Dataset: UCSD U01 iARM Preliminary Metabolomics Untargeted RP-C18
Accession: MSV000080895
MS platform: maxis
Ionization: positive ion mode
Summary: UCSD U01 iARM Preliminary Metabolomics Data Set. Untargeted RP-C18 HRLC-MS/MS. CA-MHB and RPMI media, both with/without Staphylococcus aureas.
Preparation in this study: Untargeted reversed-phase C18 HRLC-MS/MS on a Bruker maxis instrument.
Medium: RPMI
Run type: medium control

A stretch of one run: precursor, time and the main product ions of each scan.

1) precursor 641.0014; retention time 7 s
(120.931 281) (146.967 216) (182.957 249) (186.054 206) (191.083 281) (240.983 192) (269.172 225) (307.992 295) (315.193 206) (348.851 183) (366.969 253) (368.765 281) (368.880 206) (373.962 225) (392.868 230) (397.860 188) (410.831 220) (418.742 249) (423.078 202) (428.855 192) (436.779 183) (457.186 206) (457.982 202) (466.998 178) (484.694 206) (508.808 211) (520.742 258) (524.833 286) (531.847 202) (567.582 178) (574.003 220) (577.738 206) (582.016 253) (602.021 999) (607.821 188) (637.970 347)

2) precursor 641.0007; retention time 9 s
(138.986 381) (171.953 368) (175.032 337) (191.952 343) (210.860 306) (275.025 387) (278.156 350) (280.894 431) (297.985 443) (336.078 450) (336.811 325) (337.100 306) (370.875 350) (383.897 325) (391.978 312) (393.026 362) (417.494 331) (431.778 468) (441.862 325) (452.167 312) (461.054 319) (485.473 306) (504.834 362) (532.782 306) (540.009 412) (542.006 312) (562.002 393) (573.341 325) (582.010 612) (598.958 487) (602.025 999) (602.109 437) (606.680 312) (621.006 319) (622.031 356) (622.678 312)

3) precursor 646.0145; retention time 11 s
(130.902 110) (206.935 86) (270.923 59) (289.705 81) (354.813 51) (364.953 64) (401.823 48) (406.395 68) (421.064 68) (424.784 52) (434.737 45) (435.977 47) (452.467 54) (460.806 45) (462.814 56) (476.874 59) (489.405 46) (494.741 53) (499.146 51) (503.963 68) (507.598 43) (514.753 60) (515.841 58) (518.010 74) (524.860 47) (553.776 53) (570.716 71) (577.705 64) (583.011 54) (597.864 57) (602.035 53) (642.824 51) (643.828 50) (644.008 999) (644.103 71) (644.166 47)

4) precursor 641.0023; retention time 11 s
(175.035 256) (182.079 267) (245.939 256) (265.914 235) (268.934 395) (307.943 262) (312.994 294) (319.023 240) (372.872 251) (378.830 331) (385.944 315) (393.968 230) (408.831 267) (435.979 305) (440.968 240) (442.957 267) (455.988 251) (461.178 310) (461.408 299) (466.735 240) (467.741 267) (486.200 289) (517.991 256) (539.720 283) (541.018 278) (559.827 246) (564.805 246) (567.747 251) (582.016 379) (584.740 294) (602.020 999) (604.009 240) (608.739 294) (621.012 235) (621.974 256) (637.979 272)

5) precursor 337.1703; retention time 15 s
(51.054 55) (90.978 173) (96.921 55) (97.077 88) (104.993 282) (112.076 135) (114.094 999) (115.096 133) (116.993 71) (138.104 62) (140.069 196) (144.102 78) (156.112 116) (158.963 137) (159.999 63) (172.979 98) (173.140 489) (175.119 75) (191.038 89) (196.096 58) (198.112 116) (200.042 117) (203.052 502) (204.059 63) (214.047 55) (214.107 76) (216.121 98) (217.130 127) (219.041 137) (219.084 133) (221.016 137) (242.103 58) (257.158 83) (258.156 84) (260.114 94) (337.174 112)

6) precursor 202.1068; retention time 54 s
(91.055 167) (103.055 57) (105.071 26) (112.077 35) (115.055 290) (116.063 24) (117.059 222) (118.066 999) (130.065 193) (132.081 305) (140.049 34) (142.066 301) (143.073 468) (144.045 40) (144.081 334) (146.061 601) (155.061 30) (155.081 22) (159.091 89) (160.077 25) (170.060 144) (188.069 88)

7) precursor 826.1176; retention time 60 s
(146.061 50) (188.071 463) (189.073 61) (203.052 38) (205.098 192) (206.100 31) (540.001 35) (622.029 999) (623.030 159) (624.031 28) (644.009 41)

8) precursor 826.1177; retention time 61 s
(144.082 22) (146.061 30) (188.070 497) (189.074 87) (203.053 131) (205.096 162) (206.101 30) (276.141 21) (540.013 33) (622.027 999) (623.034 128) (624.034 35) (644.010 95) (645.009 31)

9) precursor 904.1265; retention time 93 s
(82.013 60) (91.018 52) (143.035 54) (176.030 59) (176.067 59) (177.008 59) (236.850 51) (244.130 79) (253.023 64) (271.951 65) (283.104 709) (284.103 95) (292.085 79) (312.123 51) (368.036 58) (423.053 60) (445.123 55) (462.544 53) (480.541 53) (488.223 64) (490.598 69) (495.312 65) (497.358 59) (506.148 51) (569.881 53) (576.941 56) (580.125 52) (591.702 54) (594.055 51) (614.185 62) (627.972 65) (644.010 999) (645.003 305) (651.279 51) (705.979 62) (708.576 52)

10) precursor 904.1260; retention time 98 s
(117.076 42) (119.934 43) (203.064 56) (219.112 39) (225.140 39) (251.082 77) (254.800 39) (254.975 42) (261.118 43) (275.223 54) (282.924 39) (283.104 448) (285.232 48) (292.143 37) (300.038 48) (312.175 41) (325.131 41) (423.466 42) (454.839 55) (481.129 44) (492.379 45) (517.999 41) (521.546 43) (545.021 40) (616.493 41) (644.010 999) (644.332 39) (645.012 149) (664.501 40) (669.717 43) (729.928 41) (759.005 43) (794.629 39) (816.111 53) (864.039 42) (894.977 37)

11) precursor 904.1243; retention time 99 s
(189.071 31) (222.870 33) (283.105 427) (284.106 68) (285.011 32) (299.081 44) (314.783 32) (317.112 41) (344.082 34) (358.124 50) (366.037 33) (380.834 36) (388.029 45) (428.871 46) (446.853 32) (492.013 39) (502.216 39) (527.866 35) (532.916 32) (536.165 34) (544.205 34) (590.045 35) (622.167 37) (628.336 36) (631.699 35) (631.944 31) (632.954 34) (633.029 32) (644.008 999) (644.117 42) (645.013 214) (646.008 37) (647.045 34) (649.905 31) (705.979 39) (841.141 32)

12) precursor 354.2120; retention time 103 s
(100.078 151) (110.070 121) (112.087 528) (113.094 117) (114.058 112) (116.069 139) (116.904 150) (134.055 117) (137.087 128) (143.087 218) (161.131 133) (162.104 130) (165.104 150) (166.138 119) (167.118 198) (169.061 128) (183.143 115) (190.106 170) (195.113 999) (196.114 265) (197.128 115) (201.115 119) (210.145 121) (236.948 130) (254.156 218) (255.102 128) (255.162 233) (256.026 121) (301.054 132) (304.177 325) (304.236 146) (305.178 150) (312.214 132) (317.218 121) (336.197 126) (345.037 121)

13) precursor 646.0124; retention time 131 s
(102.057 82) (106.029 78) (153.071 81) (179.082 76) (207.113 74) (207.829 76) (213.121 78) (221.129 85) (223.142 80) (225.114 80) (229.131 77) (255.133 77) (300.158 77) (301.955 96) (313.103 98) (326.976 93) (340.066 80) (355.015 76) (372.186 77) (379.117 77) (384.166 84) (399.218 85) (402.083 73) (403.124 92) (406.920 87) (409.020 74) (422.968 85) (424.928 73) (429.036 87) (453.200 81) (470.087 82) (558.164 84) (564.305 81) (612.339 92) (644.007 999) (644.469 81)

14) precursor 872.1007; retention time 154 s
(113.020 33) (120.990 37) (135.010 37) (149.886 50) (203.054 35) (213.063 33) (245.186 35) (251.082 184) (252.096 44) (267.092 37) (307.163 40) (346.138 37) (410.469 44) (414.737 38) (418.100 33) (421.395 33) (463.529 42) (501.081 34) (507.043 46) (515.146 42) (531.183 44) (540.192 43) (553.112 34) (571.777 34) (578.221 35) (586.882 42) (596.844 44) (598.132 37) (616.563 33) (644.008 999) (645.011 165) (646.000 41) (662.535 41) (668.782 42) (690.642 35) (781.843 35)

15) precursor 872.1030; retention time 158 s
(130.056 79) (162.053 70) (176.070 70) (189.049 59) (213.016 60) (251.080 206) (251.164 72) (253.075 156) (273.001 77) (334.168 72) (347.064 63) (357.154 65) (404.478 60) (412.485 64) (493.023 66) (507.565 63) (519.124 62) (526.898 60) (571.178 62) (580.015 64) (582.035 64) (600.487 86) (605.926 73) (622.026 65) (637.297 64) (640.056 63) (644.009 999) (644.099 67) (644.292 69) (645.008 254) (647.015 87) (665.670 70) (676.298 85) (677.099 64) (680.087 59) (728.645 64)

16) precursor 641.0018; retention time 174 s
(206.096 472) (218.074 434) (233.904 403) (245.036 395) (245.105 488) (247.107 403) (289.945 612) (314.153 441) (315.881 403) (317.066 457) (340.874 472) (350.952 511) (352.947 527) (353.108 410) (365.060 511) (388.025 426) (403.655 426) (412.021 565) (415.017 441) (422.955 511) (452.062 519) (485.110 511) (513.095 434) (522.006 465) (523.218 434) (527.962 527) (539.998 488) (550.969 472) (558.953 565) (560.990 410) (581.998 449) (601.672 410) (602.017 999) (602.095 511) (604.025 434) (620.008 457)

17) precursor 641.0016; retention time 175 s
(105.984 377) (137.078 407) (185.028 407) (191.042 392) (227.959 481) (255.067 444) (298.961 525) (308.006 385) (331.079 429) (376.941 385) (399.011 414) (410.119 437) (417.950 466) (430.008 407) (443.221 392) (455.992 422) (465.286 400) (482.788 385) (482.980 481) (486.118 392) (498.024 385) (502.555 400) (508.836 422) (517.287 437) (517.999 577) (529.864 422) (540.973 466) (541.995 392) (563.847 414) (568.829 488) (585.039 407) (597.953 407) (602.017 999) (602.165 444) (603.009 762) (606.455 385)

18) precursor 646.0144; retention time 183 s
(148.068 111) (149.057 75) (168.063 96) (183.148 65) (187.146 86) (218.071 125) (234.912 89) (245.139 76) (261.948 63) (273.077 90) (274.057 86) (285.894 94) (301.106 73) (310.138 66) (315.175 68) (343.179 59) (380.136 59) (385.172 67) (390.901 59) (400.104 71) (428.242 67) (430.945 63) (433.938 59) (436.160 71) (436.820 73) (444.205 65) (459.238 65) (470.842 78) (479.226 71) (501.508 59) (532.196 81) (533.977 65) (550.885 63) (624.962 61) (644.011 999) (646.011 100)

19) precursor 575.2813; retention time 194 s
(110.074 206) (120.081 402) (136.075 130) (155.094 187) (166.058 127) (167.118 171) (201.089 129) (213.835 127) (217.123 593) (226.118 129) (227.133 129) (234.109 185) (235.122 145) (245.127 261) (246.131 162) (248.114 145) (249.099 257) (266.125 233) (294.090 127) (299.085 129) (314.168 999) (315.165 175) (315.659 127) (323.171 167) (331.159 588) (332.166 217) (335.187 127) (341.176 182) (363.172 321) (363.664 143) (428.212 481) (446.752 127) (500.237 169) (572.029 143) (573.312 171) (575.280 160)

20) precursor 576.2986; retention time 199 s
(84.084 81) (110.072 345) (120.082 126) (126.054 78) (155.096 200) (156.098 73) (166.063 84) (180.114 118) (183.149 85) (191.078 108) (207.125 107) (216.099 82) (217.120 919) (226.117 103) (229.152 97) (235.116 375) (237.122 109) (245.129 141) (248.114 105) (249.098 98) (259.133 114) (266.123 498) (294.126 109) (314.169 999) (315.170 254) (331.161 180) (332.158 89) (334.194 78) (345.166 104) (363.176 315) (391.175 78) (419.716 160) (428.213 329) (428.290 89) (429.214 107) (454.237 97)

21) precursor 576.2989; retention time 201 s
(101.071 183) (110.072 326) (120.081 300) (155.094 288) (195.112 114) (208.101 117) (216.100 111) (217.119 875) (226.119 166) (227.133 143) (234.109 127) (235.120 584) (236.122 131) (237.127 133) (245.129 343) (252.138 105) (259.132 302) (266.126 300) (267.124 255) (301.154 121) (314.136 213) (314.168 999) (315.148 373) (315.173 151) (331.159 374) (332.159 129) (345.166 111) (346.144 129) (363.177 308) (364.182 108) (391.166 112) (420.215 122) (428.213 380) (429.219 175) (573.320 185) (576.304 125)

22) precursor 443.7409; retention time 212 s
(86.099 299) (110.073 252) (137.081 160) (150.099 166) (156.100 179) (160.045 175) (166.059 250) (171.995 162) (173.124 238) (178.088 189) (183.147 266) (197.134 189) (207.122 331) (208.110 231) (210.099 160) (211.141 209) (213.087 278) (213.123 183) (215.138 179) (217.118 842) (229.153 260) (235.117 999) (236.120 274) (248.117 193) (266.126 508) (270.146 225) (281.198 195) (292.167 177) (294.121 254) (302.161 177) (309.173 166) (314.168 347) (321.193 162) (351.876 169) (363.176 361) (391.170 240)

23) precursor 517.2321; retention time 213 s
(110.075 138) (112.116 137) (115.088 165) (129.102 211) (136.072 174) (142.047 208) (147.077 204) (155.082 191) (164.037 170) (173.131 164) (182.046 999) (183.082 150) (183.146 251) (187.103 145) (193.902 140) (197.093 624) (198.095 187) (201.122 403) (205.098 143) (211.071 241) (215.140 174) (226.093 186) (227.100 147) (229.152 871) (246.041 267) (249.174 149) (289.083 530) (290.083 211) (391.153 140) (393.259 142) (394.135 182) (398.476 142) (410.194 149) (415.230 142) (435.222 138) (453.231 273)

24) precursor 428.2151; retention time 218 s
(101.073 286) (104.053 170) (110.071 999) (138.065 181) (155.092 296) (166.062 278) (183.149 312) (191.080 125) (193.106 140) (196.089 137) (199.106 198) (207.124 283) (209.092 203) (217.118 585) (221.102 188) (229.151 135) (235.118 543) (238.127 130) (241.110 174) (249.099 197) (252.081 196) (252.145 172) (259.137 203) (266.125 498) (269.105 776) (276.107 194) (302.147 165) (314.165 126) (316.141 151) (317.169 143) (318.160 138) (324.652 163) (363.177 261) (380.170 250) (391.165 268) (397.164 656)

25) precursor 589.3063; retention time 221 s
(86.096 147) (110.073 153) (129.100 133) (136.085 111) (155.094 98) (164.083 96) (181.103 141) (183.148 217) (187.105 115) (192.112 109) (195.078 106) (198.131 114) (211.140 99) (213.122 128) (217.117 999) (235.120 273) (244.126 164) (249.095 133) (250.129 111) (264.146 128) (266.119 151) (267.118 95) (272.143 169) (276.109 133) (292.139 280) (313.667 146) (314.169 932) (315.174 185) (316.162 120) (327.657 279) (328.662 123) (369.173 95) (376.183 95) (526.244 122) (527.254 112) (573.312 94)

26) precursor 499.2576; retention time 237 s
(110.072 260) (126.055 94) (129.102 66) (138.125 84) (155.092 237) (167.116 56) (181.098 209) (183.147 114) (191.081 308) (195.113 138) (199.106 94) (208.108 64) (209.092 287) (211.144 56) (213.123 87) (217.118 999) (218.122 176) (249.095 58) (266.124 208) (267.128 78) (296.157 75) (300.144 95) (302.157 100) (314.170 390) (315.175 117) (318.155 170) (328.683 58) (346.150 653) (347.152 84) (363.177 499) (364.177 155) (446.213 383) (447.217 126) (456.200 73) (474.209 946) (475.209 276)

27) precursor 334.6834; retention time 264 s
(86.098 165) (87.058 40) (88.042 60) (96.081 94) (98.024 63) (115.088 46) (122.062 44) (125.071 169) (133.061 40) (138.092 39) (139.088 86) (141.102 182) (142.086 79) (142.105 47) (150.055 77) (156.102 377) (166.087 54) (167.081 421) (168.079 41) (178.051 49) (183.112 53) (183.150 91) (184.108 292) (195.076 156) (201.123 999) (202.126 54) (212.102 267) (213.110 41) (229.155 308) (239.138 129) (263.137 82) (264.134 41) (267.131 58) (280.165 41) (309.144 126) (310.143 43)

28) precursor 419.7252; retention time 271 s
(110.070 69) (120.081 99) (127.087 258) (133.061 131) (136.075 70) (138.128 104) (155.082 999) (156.084 98) (183.149 680) (184.154 58) (211.144 49) (213.087 302) (217.133 671) (218.137 129) (224.137 69) (230.113 803) (231.115 101) (240.170 265) (241.173 60) (245.128 345) (246.130 89) (252.133 313) (253.134 78) (257.127 74) (268.165 41) (284.138 43) (285.195 52) (302.148 65) (337.221 370) (338.222 105) (342.177 61) (349.185 39) (365.215 114) (371.206 61) (372.213 36) (399.201 259)

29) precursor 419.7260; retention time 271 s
(116.071 47) (120.081 175) (127.086 221) (133.060 200) (137.068 44) (138.128 58) (155.082 999) (156.083 111) (167.081 73) (172.114 57) (183.149 746) (184.153 106) (195.113 65) (211.144 61) (213.087 327) (217.133 604) (218.137 78) (224.137 69) (230.112 968) (231.116 79) (240.169 241) (245.127 377) (246.129 69) (252.133 339) (253.136 44) (257.128 45) (284.140 51) (285.196 67) (302.148 125) (314.187 49) (337.222 511) (338.225 72) (342.179 44) (365.214 119) (371.206 54) (399.202 173)

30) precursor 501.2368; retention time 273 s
(104.053 56) (110.073 72) (114.057 56) (127.087 66) (128.074 45) (130.069 198) (135.091 60) (136.077 138) (155.083 62) (156.081 60) (169.135 121) (179.081 62) (183.148 110) (185.163 56) (197.089 144) (197.130 78) (215.141 59) (226.119 71) (227.086 43) (227.118 37) (229.154 999) (230.055 38) (230.157 189) (240.121 40) (241.163 37) (245.096 408) (251.144 42) (253.129 42) (268.166 44) (273.092 67) (318.154 41) (321.128 97) (328.181 39) (352.157 53) (381.190 39) (480.735 41)
